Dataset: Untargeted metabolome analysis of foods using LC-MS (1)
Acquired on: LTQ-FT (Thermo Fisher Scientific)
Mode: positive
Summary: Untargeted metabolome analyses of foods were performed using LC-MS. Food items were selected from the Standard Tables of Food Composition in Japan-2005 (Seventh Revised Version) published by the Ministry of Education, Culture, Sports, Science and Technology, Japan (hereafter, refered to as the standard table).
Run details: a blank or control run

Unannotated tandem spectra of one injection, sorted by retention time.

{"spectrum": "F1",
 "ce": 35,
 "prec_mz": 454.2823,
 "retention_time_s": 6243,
 "ms2": [[436.2828,999],[404.1891,624],[423.2873,541],[422.2617,354],[435.3614,284],[405.3645,281],[398.2469,225],[387.4085,213],[391.1558,210],[371.3577,190],[335.2039,186],[419.1570,172],[183.0366,143],[383.4648,137]]}

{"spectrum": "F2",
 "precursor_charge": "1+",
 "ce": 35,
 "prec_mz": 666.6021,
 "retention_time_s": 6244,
 "ms2": [[635.4456,999],[617.3467,881],[599.2814,711],[649.3091,674],[613.3817,502],[648.3416,376],[620.7135,355],[498.3876,345],[639.3166,260],[603.5199,258],[625.4266,228],[577.4614,206],[490.8969,199],[562.4296,190]]}

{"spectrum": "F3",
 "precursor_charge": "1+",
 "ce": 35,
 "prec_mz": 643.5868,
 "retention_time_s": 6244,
 "ms2": [[371.0255,999],[626.4525,881],[625.4776,801],[612.3809,774],[228.0937,535],[594.1381,474],[607.3261,464],[471.1707,461],[401.0298,422],[372.0894,406],[486.5541,399],[429.3881,268],[508.4927,263],[497.7884,260]]}

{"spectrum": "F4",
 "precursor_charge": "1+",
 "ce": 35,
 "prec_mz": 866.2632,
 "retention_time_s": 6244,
 "ms2": [[563.0936,999],[800.9229,652],[785.1942,596],[653.1116,506],[401.2571,339],[371.0187,336],[281.2215,301],[489.0118,274],[283.0026,273],[806.1288,257],[505.1398,228],[578.9541,180],[266.9947,176],[783.6318,162]]}

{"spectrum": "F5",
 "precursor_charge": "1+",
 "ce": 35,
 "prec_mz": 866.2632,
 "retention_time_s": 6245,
 "ms2": [[564.1315,999],[801.3412,991],[563.0203,794],[431.0885,589],[578.9905,450],[851.8359,448],[416.2397,433],[414.9472,315],[802.0684,310],[504.7742,297],[580.1282,294],[445.0799,275],[803.7786,262],[341.9150,232]]}

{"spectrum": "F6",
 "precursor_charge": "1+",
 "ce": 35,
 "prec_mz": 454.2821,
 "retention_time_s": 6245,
 "ms2": [[436.0179,999],[405.1757,333],[387.2084,297],[422.6817,263],[404.2986,177],[379.3876,122],[171.2061,115],[217.0817,107],[353.3237,107],[241.0501,95],[277.1960,93],[185.0525,93],[437.0428,86],[401.0456,80]]}

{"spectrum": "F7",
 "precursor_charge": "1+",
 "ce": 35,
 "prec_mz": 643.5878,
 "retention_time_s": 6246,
 "ms2": [[625.8967,999],[594.5208,388],[612.4404,366],[576.7844,345],[371.3278,303],[576.0601,291],[552.2261,208],[558.4903,206],[356.0721,204],[611.2054,200],[417.2694,139],[282.3097,132],[572.8414,130],[489.3595,128]]}

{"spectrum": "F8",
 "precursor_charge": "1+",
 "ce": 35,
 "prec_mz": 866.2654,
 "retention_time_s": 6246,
 "ms2": [[563.0713,999],[800.7809,659],[578.9090,636],[415.1915,553],[489.1071,487],[327.1187,379],[429.0206,365],[355.2914,356],[504.9500,346],[652.9937,311],[370.8640,307],[401.1539,228],[445.0341,224],[430.9681,218]]}

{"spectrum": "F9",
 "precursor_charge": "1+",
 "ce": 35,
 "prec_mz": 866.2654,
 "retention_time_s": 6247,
 "ms2": [[563.9779,999],[801.9748,949],[801.2875,759],[578.9739,532],[401.1104,513],[562.9898,456],[785.4417,417],[431.0589,373],[679.4939,356],[414.9976,335],[489.9552,292],[403.2450,292],[837.0739,236],[416.1387,233]]}

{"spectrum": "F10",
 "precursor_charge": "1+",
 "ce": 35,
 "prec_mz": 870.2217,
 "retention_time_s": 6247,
 "ms2": [[802.8207,999],[564.0582,692],[565.0345,610],[327.0775,481],[654.1532,459],[563.1119,438],[357.2843,342],[358.0084,250],[851.5624,249],[355.9276,227],[325.0988,222],[507.2042,216],[801.8173,210],[401.6689,199]]}

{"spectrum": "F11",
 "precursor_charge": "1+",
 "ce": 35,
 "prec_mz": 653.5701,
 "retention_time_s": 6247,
 "ms2": [[623.1279,999],[636.5165,927],[605.3394,777],[355.3430,590],[401.4255,464],[201.0359,451],[384.4309,406],[619.2742,374],[587.5189,324],[351.2628,323],[519.5809,298],[638.1349,291],[451.2979,264],[569.4143,248]]}

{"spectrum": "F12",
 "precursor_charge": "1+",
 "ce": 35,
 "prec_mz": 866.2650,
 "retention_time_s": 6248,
 "ms2": [[801.6688,999],[563.9755,901],[370.9235,455],[490.1241,420],[562.9631,415],[579.4515,345],[680.6437,300],[819.7237,291],[505.0656,285],[580.1163,275],[432.1564,263],[653.0328,254],[280.9366,253],[401.9760,230]]}

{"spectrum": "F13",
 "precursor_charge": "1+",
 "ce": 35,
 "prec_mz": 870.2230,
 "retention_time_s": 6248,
 "ms2": [[802.6034,999],[565.0691,357],[563.9419,306],[562.9166,283],[491.1738,279],[506.0293,225],[373.0582,217],[371.1745,172],[446.0784,165],[357.2449,161],[489.2597,135],[403.2448,132],[281.0746,124],[355.1588,109]]}

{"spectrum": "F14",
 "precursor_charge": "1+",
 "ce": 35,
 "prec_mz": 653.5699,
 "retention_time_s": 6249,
 "ms2": [[605.3888,999],[623.1262,856],[383.4435,554],[591.6223,479],[451.2202,386],[594.4647,386],[319.0273,368],[420.7246,366],[636.7440,365],[637.6923,336],[424.7577,285],[441.2300,276],[189.2160,254],[590.8350,253]]}

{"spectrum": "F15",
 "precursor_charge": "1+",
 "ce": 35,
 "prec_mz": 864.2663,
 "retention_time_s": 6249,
 "ms2": [[355.0902,999],[371.1590,440],[814.4928,323],[281.3202,313],[547.7968,248],[665.3671,213],[444.9436,202],[584.8674,198],[611.5924,171],[729.3638,168],[642.9592,160],[829.3184,156],[728.4662,148],[743.6506,145]]}

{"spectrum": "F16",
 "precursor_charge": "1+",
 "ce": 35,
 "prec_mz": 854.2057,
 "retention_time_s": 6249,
 "ms2": [[355.3475,999],[492.4052,611],[501.5024,599],[800.3450,572],[797.7401,436],[269.0320,413],[358.1893,331],[703.2971,329],[817.9280,321],[281.0384,265],[531.2852,262],[557.5527,257],[566.4380,214],[736.2845,214]]}

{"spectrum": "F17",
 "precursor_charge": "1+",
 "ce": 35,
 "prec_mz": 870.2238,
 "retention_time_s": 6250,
 "ms2": [[802.8848,999],[564.9610,362],[801.7088,353],[580.8884,330],[563.0032,282],[505.5246,185],[564.0303,166],[401.2390,165],[370.8575,143],[355.1483,137],[373.2084,125],[489.1772,121],[806.5938,118],[652.6902,107]]}

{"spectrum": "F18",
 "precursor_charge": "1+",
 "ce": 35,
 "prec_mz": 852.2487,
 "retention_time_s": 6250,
 "ms2": [[835.7916,999],[508.3464,668],[835.1696,587],[363.1218,532],[614.4273,510],[744.3080,442],[559.9327,411],[804.6403,404],[732.7828,398],[524.2349,364],[786.2966,363],[717.6194,331],[309.0855,313],[509.0807,270]]}

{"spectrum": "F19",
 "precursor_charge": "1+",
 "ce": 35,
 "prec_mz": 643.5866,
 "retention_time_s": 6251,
 "ms2": [[627.3393,999],[612.9350,671],[372.2266,586],[595.5540,540],[613.6212,454],[311.1055,422],[489.5177,410],[594.1799,403],[572.5019,396],[521.1429,372],[446.8646,351],[594.8904,320],[516.3018,315],[559.3198,295]]}

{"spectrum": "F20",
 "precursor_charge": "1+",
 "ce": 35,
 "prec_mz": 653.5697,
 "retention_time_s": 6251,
 "ms2": [[384.3038,999],[401.4093,746],[609.2531,691],[573.6899,628],[383.3063,617],[232.9250,502],[605.3456,486],[300.2847,444],[637.4108,442],[407.7517,420],[587.4786,409],[545.2579,375],[201.1362,352],[542.9916,291]]}

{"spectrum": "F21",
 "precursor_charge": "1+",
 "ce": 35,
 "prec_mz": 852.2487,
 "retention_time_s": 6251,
 "ms2": [[837.5168,999],[819.3566,554],[639.8011,535],[758.1356,434],[667.4894,394],[589.4482,363],[771.4420,332],[778.7154,326],[547.4536,322],[255.1736,295],[779.4282,288],[794.6127,288],[505.6115,276],[451.1055,265]]}

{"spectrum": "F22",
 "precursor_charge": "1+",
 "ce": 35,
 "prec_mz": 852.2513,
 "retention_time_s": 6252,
 "ms2": [[801.0688,999],[420.1418,868],[771.9009,840],[641.8787,713],[334.2130,707],[836.3042,698],[404.3911,642],[430.3046,629],[615.8701,537],[787.3695,533],[683.5342,529],[438.4111,504],[672.5014,458],[475.1105,446]]}

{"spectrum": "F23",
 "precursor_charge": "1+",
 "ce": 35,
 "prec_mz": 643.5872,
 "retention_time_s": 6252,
 "ms2": [[595.3676,999],[626.5070,462],[559.4709,402],[492.1104,337],[627.5103,309],[381.1525,228],[577.2559,226],[535.6336,210],[475.5129,198],[357.1292,198],[517.5881,187],[446.1260,159],[473.1835,150],[598.7159,144]]}

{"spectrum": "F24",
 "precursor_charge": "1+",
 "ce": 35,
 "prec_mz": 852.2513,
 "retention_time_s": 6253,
 "ms2": [[281.8318,999],[837.5421,565],[431.7402,468],[471.5102,355],[794.1259,354],[787.9657,350],[818.8701,347],[558.2739,321],[338.1666,303],[802.1682,299],[805.3765,290],[784.6345,284],[630.6328,264],[397.1927,250]]}

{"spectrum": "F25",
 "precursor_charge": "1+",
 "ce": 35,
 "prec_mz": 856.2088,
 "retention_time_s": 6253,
 "ms2": [[770.4936,999],[608.0562,748],[375.2350,585],[784.6270,565],[691.0837,539],[666.0294,468],[820.5534,463],[837.8344,445],[827.5094,398],[761.6279,352],[372.8523,349],[753.0704,325],[273.2430,320],[662.8561,308]]}

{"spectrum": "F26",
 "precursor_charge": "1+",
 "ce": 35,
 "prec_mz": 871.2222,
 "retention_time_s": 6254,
 "ms2": [[803.8426,999],[566.1565,930],[402.1288,661],[672.3846,427],[490.8316,370],[357.0609,359],[564.1205,344],[447.1252,322],[521.2508,317],[418.1935,315],[571.5441,305],[840.6728,290],[817.5218,285],[548.4164,260]]}

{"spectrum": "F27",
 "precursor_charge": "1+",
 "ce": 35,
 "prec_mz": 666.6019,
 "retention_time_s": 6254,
 "ms2": [[649.7079,999],[636.0718,845],[617.9377,600],[505.3535,471],[626.8127,469],[597.7996,452],[599.6343,413],[631.5739,412],[389.3219,408],[651.8137,352],[561.3253,326],[618.8447,310],[481.5676,294],[349.0915,281]]}

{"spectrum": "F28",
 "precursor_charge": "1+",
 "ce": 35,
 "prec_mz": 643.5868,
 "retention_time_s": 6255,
 "ms2": [[626.8337,999],[594.9533,893],[577.2124,440],[354.9500,405],[627.6606,353],[591.5984,276],[215.2121,241],[357.4045,235],[225.0280,220],[372.9759,218],[305.7120,204],[187.9476,198],[600.6124,197],[543.5982,187]]}

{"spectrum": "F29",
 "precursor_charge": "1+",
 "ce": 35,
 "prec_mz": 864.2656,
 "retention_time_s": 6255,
 "ms2": [[371.0829,999],[297.9901,857],[847.4905,847],[281.2762,572],[797.8794,551],[679.4853,528],[355.0040,487],[769.6973,479],[585.3322,454],[268.0515,450],[341.3018,449],[799.7701,320],[491.4731,317],[815.6843,285]]}

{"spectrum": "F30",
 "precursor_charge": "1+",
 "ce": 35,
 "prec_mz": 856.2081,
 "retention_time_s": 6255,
 "ms2": [[837.9163,999],[682.2099,710],[391.4147,692],[806.5690,515],[760.3340,458],[537.4542,452],[838.8544,433],[425.4293,404],[810.9561,368],[746.4161,361],[756.8179,320],[738.6007,257],[365.3404,252],[601.1655,220]]}

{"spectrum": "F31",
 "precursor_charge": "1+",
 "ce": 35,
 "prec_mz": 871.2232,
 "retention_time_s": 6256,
 "ms2": [[802.7202,999],[803.5915,886],[416.8243,843],[563.9590,795],[327.0605,731],[804.3015,678],[827.7133,510],[852.3359,488],[357.1319,473],[566.0231,470],[581.3811,374],[431.8589,320],[491.0795,316],[822.3983,310]]}

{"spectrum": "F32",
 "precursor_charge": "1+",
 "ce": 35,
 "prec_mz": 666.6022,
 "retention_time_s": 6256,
 "ms2": [[649.5124,999],[618.2631,772],[604.6890,413],[371.3949,311],[607.8519,297],[468.4659,284],[447.2057,277],[295.3057,261],[609.4429,260],[416.1832,247],[474.2275,238],[511.5723,225],[375.4213,206],[339.2592,204]]}

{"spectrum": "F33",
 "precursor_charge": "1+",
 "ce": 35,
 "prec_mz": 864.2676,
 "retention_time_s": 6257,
 "ms2": [[829.2289,999],[815.8944,994],[371.9673,980],[847.5009,909],[355.1385,870],[819.7189,719],[429.2731,705],[815.1792,478],[370.9137,455],[356.0208,436],[779.9507,401],[280.9614,333],[267.0801,332],[444.9959,329]]}

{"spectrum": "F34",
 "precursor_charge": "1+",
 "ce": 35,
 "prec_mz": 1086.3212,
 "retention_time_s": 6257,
 "ms2": [[1019.8954,999],[891.9750,991],[1037.8322,935],[984.7245,801],[1046.6279,766],[791.0004,577],[907.5632,555],[980.5066,520],[1068.8398,518],[974.3057,498],[1013.3435,486],[519.5560,481],[841.4493,457],[479.3943,444]]}

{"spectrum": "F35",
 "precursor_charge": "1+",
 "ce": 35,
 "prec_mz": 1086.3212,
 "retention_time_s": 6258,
 "ms2": [[576.3751,999],[1003.0555,876],[370.9108,707],[933.7411,685],[1071.7139,648],[503.0818,631],[1038.7812,600],[918.7273,554],[971.7506,489],[985.5350,473],[1037.8605,454],[420.1851,389],[1051.9583,366],[462.0995,320]]}

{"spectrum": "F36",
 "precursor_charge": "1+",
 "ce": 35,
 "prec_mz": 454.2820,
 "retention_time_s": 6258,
 "ms2": [[436.2732,999],[423.3286,470],[422.4151,400],[404.2168,349],[353.0959,236],[405.2400,228],[277.3239,219],[421.7933,215],[435.4773,185],[364.1152,149],[387.0656,128],[395.1754,111],[155.1671,107],[271.2405,94]]}

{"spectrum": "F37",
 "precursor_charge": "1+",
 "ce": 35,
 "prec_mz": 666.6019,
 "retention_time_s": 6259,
 "ms2": [[649.7193,999],[618.4582,330],[433.1895,257],[551.7607,237],[526.6780,236],[636.6192,230],[579.4014,216],[624.7686,216],[650.4567,207],[325.0970,194],[429.2517,184],[532.4055,154],[443.3527,152],[633.2322,151]]}

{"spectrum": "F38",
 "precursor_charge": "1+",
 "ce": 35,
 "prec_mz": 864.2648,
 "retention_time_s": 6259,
 "ms2": [[355.2495,999],[847.5535,564],[429.9747,560],[429.0067,492],[371.0520,465],[743.1663,364],[814.2315,307],[744.3057,278],[377.3383,213],[356.3064,207],[720.5125,201],[553.2875,196],[444.9780,192],[518.9883,172]]}

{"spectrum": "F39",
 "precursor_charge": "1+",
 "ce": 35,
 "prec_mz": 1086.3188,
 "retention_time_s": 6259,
 "ms2": [[372.3300,999],[1069.4902,634],[881.5385,494],[827.7845,404],[679.6703,384],[1007.0234,370],[1020.2852,232],[1044.3893,193],[1054.3105,137],[614.1951,134]]}

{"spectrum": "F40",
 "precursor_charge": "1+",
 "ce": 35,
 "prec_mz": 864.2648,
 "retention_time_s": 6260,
 "ms2": [[356.3747,999],[848.4946,866],[545.1920,851],[446.9905,654],[341.3687,591],[409.2767,545],[520.2966,526],[429.0807,519],[430.1367,484],[355.1163,454],[798.5904,396],[847.6684,390],[735.9972,379],[743.0314,369]]}

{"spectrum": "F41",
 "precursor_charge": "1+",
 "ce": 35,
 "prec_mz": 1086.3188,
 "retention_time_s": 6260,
 "ms2": [[1037.6243,999],[944.6989,606],[1006.3506,514],[911.9299,446],[1024.1550,429],[907.8225,399],[1068.7113,399],[1033.8867,399],[1009.6698,283],[430.0728,270],[1070.5398,232],[563.9614,208],[605.4822,204],[503.2768,194]]}

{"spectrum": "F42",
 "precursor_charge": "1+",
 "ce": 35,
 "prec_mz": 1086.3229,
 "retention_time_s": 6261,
 "ms2": [[355.1539,999],[444.9215,715],[1052.0117,589],[1068.7297,554],[503.8970,498],[1037.4690,415],[502.8290,415],[372.1270,353],[865.0553,340],[371.0465,335],[933.8417,283],[573.7294,272],[680.5610,229],[964.8865,215]]}

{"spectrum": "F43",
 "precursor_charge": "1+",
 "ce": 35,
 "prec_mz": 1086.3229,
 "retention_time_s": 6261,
 "ms2": [[1056.0197,999],[1069.8403,772],[1041.2953,653],[445.3280,647],[503.0279,637],[782.1782,596],[355.0870,577],[545.3416,513],[341.9904,466],[327.0858,429],[726.5089,402],[984.7520,368],[1071.1423,356],[912.4120,343]]}

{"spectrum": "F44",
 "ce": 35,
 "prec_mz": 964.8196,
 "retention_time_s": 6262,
 "ms2": [[919.5978,999],[929.2106,702],[281.1480,528],[853.2110,487],[767.4757,449],[897.6268,420],[852.5298,393],[488.1097,352],[295.2906,313],[887.6341,297],[847.1611,255],[895.1376,248],[879.8138,204],[751.2413,204]]}

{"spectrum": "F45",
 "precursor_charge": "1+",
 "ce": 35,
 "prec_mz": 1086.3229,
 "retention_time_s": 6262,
 "ms2": [[355.1267,999],[1036.8916,801],[1068.5352,796],[1000.2300,526],[1067.8473,524],[429.0378,423],[415.1445,362],[629.4119,351],[641.3401,327],[1027.3083,326],[393.0195,247],[780.8378,125],[683.3188,88],[956.3384,85]]}

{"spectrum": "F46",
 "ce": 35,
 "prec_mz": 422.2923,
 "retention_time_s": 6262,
 "ms2": [[337.1433,999],[404.2991,824],[355.2863,809],[391.0496,678],[265.2419,428],[194.9943,327],[373.0867,277],[376.8475,222],[357.2697,210],[262.9890,190],[281.1288,187],[133.0886,185],[255.1667,172],[377.6961,158]]}

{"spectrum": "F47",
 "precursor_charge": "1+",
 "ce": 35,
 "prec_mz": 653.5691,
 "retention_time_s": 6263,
 "ms2": [[383.2955,999],[635.5288,721],[401.1901,608],[389.3399,428],[369.2198,257],[636.4839,213],[616.8344,180],[590.4452,143],[333.1722,137],[604.1707,133],[586.8848,132],[611.6371,132],[201.1474,124],[589.3505,123]]}

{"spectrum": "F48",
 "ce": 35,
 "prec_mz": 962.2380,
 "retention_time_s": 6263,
 "ms2": [[877.1746,999],[898.9797,737],[931.0957,674],[719.5803,655],[915.8041,524],[662.1701,508],[847.4917,436],[887.3904,434],[327.2722,416],[881.5883,360],[634.4922,271],[493.1954,247],[666.4357,196],[777.4726,195]]}

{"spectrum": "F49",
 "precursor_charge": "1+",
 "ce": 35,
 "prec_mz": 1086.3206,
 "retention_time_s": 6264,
 "ms2": [[1068.4036,999],[914.0400,713],[653.4730,431],[956.5355,400],[795.8744,398],[429.1601,397],[843.8397,358],[1036.8230,257],[826.6890,242],[341.2356,224],[772.6274,187],[885.6919,125],[527.4757,125],[791.2810,122]]}

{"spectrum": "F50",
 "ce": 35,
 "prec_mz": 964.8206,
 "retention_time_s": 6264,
 "ms2": [[700.7358,999],[710.7839,758],[562.9247,664],[633.3987,612],[541.0539,502],[897.1972,426],[803.4994,408],[550.7964,401],[846.4622,375],[463.2977,317],[878.5190,272],[860.8120,271],[816.7170,258],[487.1995,216]]}

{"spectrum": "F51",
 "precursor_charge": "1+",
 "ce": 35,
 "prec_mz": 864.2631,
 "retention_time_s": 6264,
 "ms2": [[848.1154,999],[355.0925,819],[429.2422,470],[640.5479,461],[762.8791,457],[445.9089,424],[819.5847,408],[848.7387,393],[737.7042,373],[761.6219,361],[504.2397,351],[780.2508,350],[444.9594,349],[746.7802,342]]}

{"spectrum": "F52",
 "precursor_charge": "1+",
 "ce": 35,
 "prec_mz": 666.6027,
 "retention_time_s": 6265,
 "ms2": [[617.3558,999],[599.3703,475],[443.2750,354],[648.8118,353],[564.9723,228],[566.4011,220],[508.3262,215],[371.2020,188],[318.8228,177],[577.4045,158],[409.2544,158],[613.2740,157],[460.5362,156],[649.8672,142]]}

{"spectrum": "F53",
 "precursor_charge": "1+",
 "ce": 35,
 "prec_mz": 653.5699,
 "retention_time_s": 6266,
 "ms2": [[635.4231,999],[383.2998,704],[372.8303,298],[617.5757,286],[604.6320,270],[471.2516,266],[401.1417,226],[200.9947,216],[389.1541,208],[333.2442,204],[622.5344,197],[265.3042,194],[636.6127,156],[530.0146,147]]}

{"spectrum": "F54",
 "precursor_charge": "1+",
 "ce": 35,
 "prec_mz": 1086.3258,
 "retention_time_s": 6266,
 "ms2": [[1011.7349,999],[625.0089,714],[1069.2258,655],[673.8088,406],[713.3058,388],[732.2571,288],[775.9894,211],[355.3129,195],[1057.7200,178]]}

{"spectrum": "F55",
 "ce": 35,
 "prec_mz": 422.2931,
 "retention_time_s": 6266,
 "ms2": [[337.3156,999],[404.0059,932],[355.2656,899],[391.0275,890],[372.8218,652],[357.1066,376],[195.1323,346],[377.1976,313],[311.3089,253],[319.2878,237],[405.1295,200],[187.0265,195],[265.1604,147],[147.1562,146]]}

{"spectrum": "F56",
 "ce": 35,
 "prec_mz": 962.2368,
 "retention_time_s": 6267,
 "ms2": [[943.5122,999],[844.5719,875],[894.7506,822],[739.3752,743],[929.5385,619],[887.8490,547],[812.3365,461],[935.3161,417],[912.7928,408],[647.3675,359],[902.1105,222],[944.9268,208],[471.7465,178],[729.4616,171]]}

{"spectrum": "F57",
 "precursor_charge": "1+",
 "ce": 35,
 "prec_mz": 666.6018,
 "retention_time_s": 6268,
 "ms2": [[621.4830,999],[635.5417,781],[599.2959,655],[616.9229,538],[617.6675,491],[516.5121,350],[425.5010,329],[557.3525,281],[357.0988,271],[631.1171,270],[217.1018,267],[581.5298,263],[647.8279,238],[637.4799,238]]}

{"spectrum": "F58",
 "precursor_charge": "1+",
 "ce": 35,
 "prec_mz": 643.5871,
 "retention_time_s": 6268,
 "ms2": [[612.2231,999],[446.2531,677],[625.4152,650],[626.3810,611],[372.2010,488],[594.5001,449],[223.0296,337],[607.2980,290],[614.3454,270],[429.9275,243],[356.2661,221],[488.7526,211],[627.9682,202],[608.7753,200]]}

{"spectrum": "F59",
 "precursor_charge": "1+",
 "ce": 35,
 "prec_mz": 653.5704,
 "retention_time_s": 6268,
 "ms2": [[383.2634,999],[635.5475,766],[389.3724,347],[218.9573,296],[401.3260,248],[586.2089,203],[318.2652,186],[570.2236,183],[562.5147,166],[305.0936,151],[622.3271,146],[606.3113,128],[522.0154,120],[371.6660,119]]}

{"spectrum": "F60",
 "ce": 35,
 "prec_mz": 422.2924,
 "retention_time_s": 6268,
 "ms2": [[391.2200,999],[337.3006,915],[373.2059,832],[355.2379,740],[404.2649,592],[265.2845,553],[357.3967,244],[227.0107,224],[279.0611,184],[207.1544,160],[229.0528,146],[169.1167,134],[289.2577,128],[313.3453,126]]}

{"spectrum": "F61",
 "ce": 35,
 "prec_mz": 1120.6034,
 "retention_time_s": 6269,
 "ms2": [[1053.0187,999],[1003.7091,608],[1042.9104,472],[1056.8955,384],[621.5880,348],[1070.7522,231],[819.5044,185],[1031.0930,182],[951.0789,145],[793.9102,142],[682.4247,139],[1034.5679,138],[1061.7925,110],[637.3954,100]]}

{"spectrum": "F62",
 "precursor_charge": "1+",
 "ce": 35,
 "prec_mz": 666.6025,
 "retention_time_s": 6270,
 "ms2": [[617.2345,999],[635.3423,422],[648.4763,368],[603.6010,232],[599.4398,230],[649.7371,126],[621.4143,125],[538.4388,121],[443.5155,115],[591.4003,113],[331.2985,70],[625.7637,67],[484.6531,60],[574.5707,59]]}

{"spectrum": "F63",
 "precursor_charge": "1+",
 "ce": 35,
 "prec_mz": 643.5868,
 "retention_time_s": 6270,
 "ms2": [[625.7028,999],[612.5520,484],[572.9045,480],[599.1733,400],[319.7511,218],[585.7830,211],[468.4387,205],[371.9664,172],[611.7169,153],[327.1819,141],[499.3383,135],[286.2431,133],[360.7033,115],[385.0858,98]]}

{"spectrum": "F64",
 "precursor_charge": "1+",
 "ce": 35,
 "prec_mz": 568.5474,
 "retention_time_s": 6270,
 "ms2": [[550.6656,999],[551.6296,304],[330.3129,97],[537.1135,61],[519.5251,45],[461.3969,43],[518.8481,42]]}

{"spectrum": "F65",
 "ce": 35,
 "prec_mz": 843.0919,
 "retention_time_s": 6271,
 "ms2": [[774.9482,999],[263.9058,687],[805.7408,677],[798.0432,624],[771.4706,551],[242.7259,533],[441.5033,473],[785.9036,465],[568.5234,431],[825.0575,380],[437.8971,376],[620.3051,330],[635.5956,324],[759.3160,310]]}

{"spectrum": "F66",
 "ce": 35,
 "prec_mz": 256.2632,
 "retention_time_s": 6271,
 "ms2": [[87.9272,999],[101.9797,532],[115.9941,408],[186.1318,360],[130.0912,304],[172.1393,260],[144.1317,185],[99.9308,122],[228.0254,108],[83.0200,104],[96.9102,95],[238.0386,93],[135.0683,51],[177.0033,45]]}

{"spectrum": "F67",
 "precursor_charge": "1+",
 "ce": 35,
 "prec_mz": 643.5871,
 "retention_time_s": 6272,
 "ms2": [[625.4235,999],[372.3851,640],[626.3625,476],[545.6625,361],[371.2881,353],[593.5319,335],[576.6559,334],[612.1382,315],[523.3130,311],[597.1862,296],[294.2816,288],[356.0273,280],[451.7310,194],[216.1277,169]]}

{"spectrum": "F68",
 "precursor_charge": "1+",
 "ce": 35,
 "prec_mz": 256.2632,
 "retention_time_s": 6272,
 "ms2": [[101.9236,999],[87.9507,916],[116.0075,541],[130.1670,472],[186.1247,434],[172.1613,385],[158.1575,342],[238.1331,209],[214.2588,145],[106.9498,134],[239.1622,124],[96.9755,116],[200.2569,109],[237.0421,102]]}

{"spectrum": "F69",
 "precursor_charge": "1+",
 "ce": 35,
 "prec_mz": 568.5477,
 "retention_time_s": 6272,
 "ms2": [[550.6750,999],[551.6868,432],[330.4116,183],[518.8810,68],[549.7418,62],[552.6904,51],[314.3356,49],[461.3734,48]]}

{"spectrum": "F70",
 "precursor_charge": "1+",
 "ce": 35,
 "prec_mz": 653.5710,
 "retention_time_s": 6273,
 "ms2": [[636.7175,999],[383.7908,718],[389.4005,539],[605.8226,539],[605.0977,494],[569.1640,300],[623.7664,236],[381.8193,233],[333.3544,209],[587.4328,207],[578.7909,199],[610.4624,184],[474.3904,179],[638.7678,171]]}

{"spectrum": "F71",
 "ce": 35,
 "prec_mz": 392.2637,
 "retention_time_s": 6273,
 "ms2": [[374.1936,999],[343.0449,943],[361.0225,766],[329.1078,563],[288.9560,294],[325.3349,239],[151.1206,190],[278.2073,187],[211.1431,185],[285.2864,176],[164.9661,171],[305.9279,162],[216.8629,156],[306.7935,154]]}

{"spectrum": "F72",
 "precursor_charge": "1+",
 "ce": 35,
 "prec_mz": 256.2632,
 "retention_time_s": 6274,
 "ms2": [[102.0382,999],[87.9685,800],[115.9940,749],[186.1969,568],[172.1700,507],[144.0593,292],[158.1261,291],[200.2452,271],[214.1289,168],[99.8731,167],[84.9697,151],[97.0000,139],[130.1293,131],[135.0004,130]]}

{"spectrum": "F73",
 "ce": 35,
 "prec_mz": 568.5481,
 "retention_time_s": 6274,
 "ms2": [[550.6980,999],[551.6638,262],[313.0500,52]]}

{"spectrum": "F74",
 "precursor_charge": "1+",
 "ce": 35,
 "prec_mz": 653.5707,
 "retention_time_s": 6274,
 "ms2": [[605.4788,999],[383.3760,578],[622.3485,466],[215.2494,442],[636.6813,422],[390.4036,341],[384.3532,336],[637.5354,311],[407.1747,307],[591.2632,296],[232.9599,261],[259.2697,254],[333.2072,246],[319.3942,241]]}

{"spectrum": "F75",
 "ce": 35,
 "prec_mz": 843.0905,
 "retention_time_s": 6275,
 "ms2": [[824.6669,999],[811.2712,328],[623.2002,291],[598.6014,222],[779.3823,213],[569.6197,188],[727.7645,184],[523.5396,162],[743.7031,159],[481.4996,152],[715.0223,137],[401.1739,136],[687.2621,118],[465.2939,106]]}

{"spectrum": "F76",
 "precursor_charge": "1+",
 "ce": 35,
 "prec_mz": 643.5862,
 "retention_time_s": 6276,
 "ms2": [[626.7281,999],[446.7657,624],[357.0216,526],[577.2139,455],[613.1921,386],[595.2681,377],[343.1791,367],[598.7081,333],[382.0887,222],[371.0391,193],[643.5793,179],[531.1652,178],[372.9960,161],[582.3908,161]]}

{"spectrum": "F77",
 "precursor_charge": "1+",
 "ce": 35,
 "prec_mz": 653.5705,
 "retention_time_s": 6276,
 "ms2": [[636.4678,999],[587.2184,969],[384.4345,749],[623.1684,702],[637.3693,607],[605.2982,564],[389.4065,406],[383.3696,398],[205.8054,313],[232.9868,306],[401.1800,290],[201.1149,285],[599.8159,281],[418.4476,261]]}

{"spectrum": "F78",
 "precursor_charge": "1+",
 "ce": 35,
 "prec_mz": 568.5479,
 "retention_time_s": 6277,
 "ms2": [[550.6346,999],[551.6574,469],[330.3950,122],[552.6188,93]]}

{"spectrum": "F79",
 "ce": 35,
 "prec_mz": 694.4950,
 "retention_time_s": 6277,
 "ms2": [[663.4881,999]]}

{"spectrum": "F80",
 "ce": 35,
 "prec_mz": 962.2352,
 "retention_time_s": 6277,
 "ms2": [[903.9134,999],[718.4274,584],[823.2363,561],[642.3381,458],[733.4296,335],[844.3751,294],[917.0791,280],[926.0129,272],[911.7109,263],[663.1332,242],[757.7255,242],[930.8965,241],[872.7619,240],[711.6100,230]]}

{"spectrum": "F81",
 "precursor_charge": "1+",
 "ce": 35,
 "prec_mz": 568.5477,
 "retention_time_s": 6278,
 "ms2": [[550.6383,999],[551.6139,475],[330.3722,178],[552.7868,131]]}

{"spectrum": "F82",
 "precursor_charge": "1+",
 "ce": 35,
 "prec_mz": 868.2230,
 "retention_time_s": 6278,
 "ms2": [[562.8943,999],[800.8831,708],[430.9965,513],[401.0020,392],[355.0427,382],[579.2805,308],[371.0200,270],[489.0651,244],[652.8989,211],[795.6453,182],[784.6862,165],[428.9956,161],[327.0597,160],[415.1788,155]]}

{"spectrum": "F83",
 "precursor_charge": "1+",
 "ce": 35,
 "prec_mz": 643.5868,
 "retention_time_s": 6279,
 "ms2": [[595.0886,999],[373.0922,989],[577.3094,967],[446.9646,814],[372.1044,715],[371.0723,672],[612.4473,442],[357.3425,436],[613.4579,372],[431.3521,336],[609.5587,277],[501.2136,276],[445.4166,261],[267.2914,259]]}

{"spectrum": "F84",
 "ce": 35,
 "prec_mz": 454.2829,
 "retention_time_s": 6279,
 "ms2": [[436.3002,999],[422.2207,615],[277.3164,298],[423.2554,288],[387.0342,281],[404.3899,256],[409.0918,219],[437.1374,185],[418.0400,184],[370.9488,164],[412.3689,159],[411.2847,157],[353.4316,146],[332.0231,143]]}

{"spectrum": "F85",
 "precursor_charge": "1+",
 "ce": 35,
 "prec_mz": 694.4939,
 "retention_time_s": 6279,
 "ms2": [[663.3502,999],[607.3774,89]]}

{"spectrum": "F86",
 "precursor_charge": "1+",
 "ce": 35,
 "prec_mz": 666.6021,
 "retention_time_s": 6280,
 "ms2": [[649.5265,999],[636.1387,666],[550.3481,493],[523.2784,335],[319.0312,306],[635.1947,270],[453.2563,268],[562.6701,262],[406.1660,259],[582.4658,248],[390.2559,248],[631.1697,242],[361.4069,217],[507.4199,204]]}

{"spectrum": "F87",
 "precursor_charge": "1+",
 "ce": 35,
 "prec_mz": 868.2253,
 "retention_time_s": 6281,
 "ms2": [[800.7133,999],[563.1133,614],[578.9461,388],[653.0073,212],[489.0779,145],[355.2676,135],[429.1332,91],[252.2585,79],[401.1828,78],[326.9800,75],[475.1237,73],[296.9903,68],[818.0178,66],[399.3231,60]]}

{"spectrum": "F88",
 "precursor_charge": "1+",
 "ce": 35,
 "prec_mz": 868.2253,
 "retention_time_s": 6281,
 "ms2": [[801.9604,999],[563.9627,868],[563.1554,390],[578.9233,330],[654.1688,318],[490.0552,310],[800.9181,258],[327.1986,244],[605.3312,208],[785.0135,205],[384.9548,198],[819.5480,172],[686.5561,165],[653.1297,162]]}

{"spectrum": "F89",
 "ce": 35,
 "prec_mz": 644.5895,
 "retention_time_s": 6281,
 "ms2": [[372.9484,999],[356.8896,678],[371.0374,543],[626.5099,377],[446.9940,315],[577.5418,303],[267.1915,211],[223.0895,203],[445.2218,200],[446.1075,194],[543.1804,191],[355.0389,183],[371.8587,161],[225.1816,135]]}

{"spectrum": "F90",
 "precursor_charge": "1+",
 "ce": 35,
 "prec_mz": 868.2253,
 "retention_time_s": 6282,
 "ms2": [[802.8884,999],[565.0490,728],[654.7424,494],[580.5330,448],[355.1801,371],[563.0294,280],[416.1209,238],[401.1696,221],[490.8249,187],[356.1989,183],[447.2631,163],[373.1945,160],[281.3083,148],[768.8050,148]]}

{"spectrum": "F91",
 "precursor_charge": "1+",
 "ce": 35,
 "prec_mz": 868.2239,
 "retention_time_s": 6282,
 "ms2": [[800.8897,999],[562.9949,852],[578.8300,380],[401.1642,229],[652.7438,211],[489.0549,206],[415.1965,200],[475.0627,176],[357.0328,176],[800.2183,165],[281.0688,157],[785.0250,130],[340.9489,124],[355.2929,117]]}
